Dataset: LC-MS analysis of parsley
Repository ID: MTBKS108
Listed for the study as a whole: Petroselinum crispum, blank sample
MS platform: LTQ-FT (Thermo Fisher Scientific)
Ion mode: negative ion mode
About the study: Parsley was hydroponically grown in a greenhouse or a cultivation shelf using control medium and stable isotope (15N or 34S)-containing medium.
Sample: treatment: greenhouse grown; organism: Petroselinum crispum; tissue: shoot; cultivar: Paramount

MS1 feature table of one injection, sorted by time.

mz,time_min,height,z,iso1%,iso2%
430.974,104.06,2.1e4,-,-,-
1000.867,104.18,6.2e4,-,-,-
835.522,104.23,2.2e4,1,45,14
1021.535,104.40,2.4e4,1,57,22
907.543,104.44,3.1e4,1,54,17
943.520,104.44,2.8e4,1,56,30
1037.509,104.44,1.9e4,1,54,22
953.858,104.69,2.9e4,-,-,-
999.864,104.78,8.6e4,-,-,-
677.550,104.82,6.3e4,-,-,-
715.592,104.95,2.7e4,-,-,-
678.553,104.95,2.3e4,-,-,-
1382.966,105.13,4.1e4,1,24,-
593.151,105.16,7.5e4,1,26,-
1465.969,105.16,6.9e4,1,33,-
1299.289,105.16,6.0e4,1,67,-
1365.974,105.16,4.7e4,1,26,-
1482.959,105.16,3.4e4,-,-,-
1243.299,105.16,2.7e4,-,-,-
526.219,105.16,2.6e4,-,-,-
1337.245,105.16,2.4e4,1,72,-
1265.983,105.16,2.3e4,1,28,-
1282.973,105.16,2.0e4,-,-,-
517.722,105.16,2.0e4,-,-,-
962.256,105.16,2.0e4,-,-,-
562.956,105.16,2.0e4,-,-,-
480.460,105.16,1.9e4,-,-,-
787.021,105.16,1.9e4,1,32,-
613.920,105.16,1.9e4,-,-,-
614.744,105.16,1.8e4,-,-,-
967.427,105.16,1.8e4,-,-,-
563.141,105.19,5.8e4,1,31,-
743.031,105.19,4.9e4,1,26,-
659.070,105.19,4.5e4,1,36,-
269.046,105.19,3.9e4,1,19,-
802.984,105.19,3.7e4,1,36,-
617.060,105.19,3.6e4,1,27,-
647.070,105.19,2.3e4,1,28,-
601.097,105.19,2.3e4,1,34,-
843.105,105.19,2.2e4,-,-,-
545.130,105.19,2.2e4,1,30,-
964.834,105.19,2.1e4,-,-,-
190.928,105.26,2.4e4,-,-,-
336.859,105.26,2.1e4,-,-,-
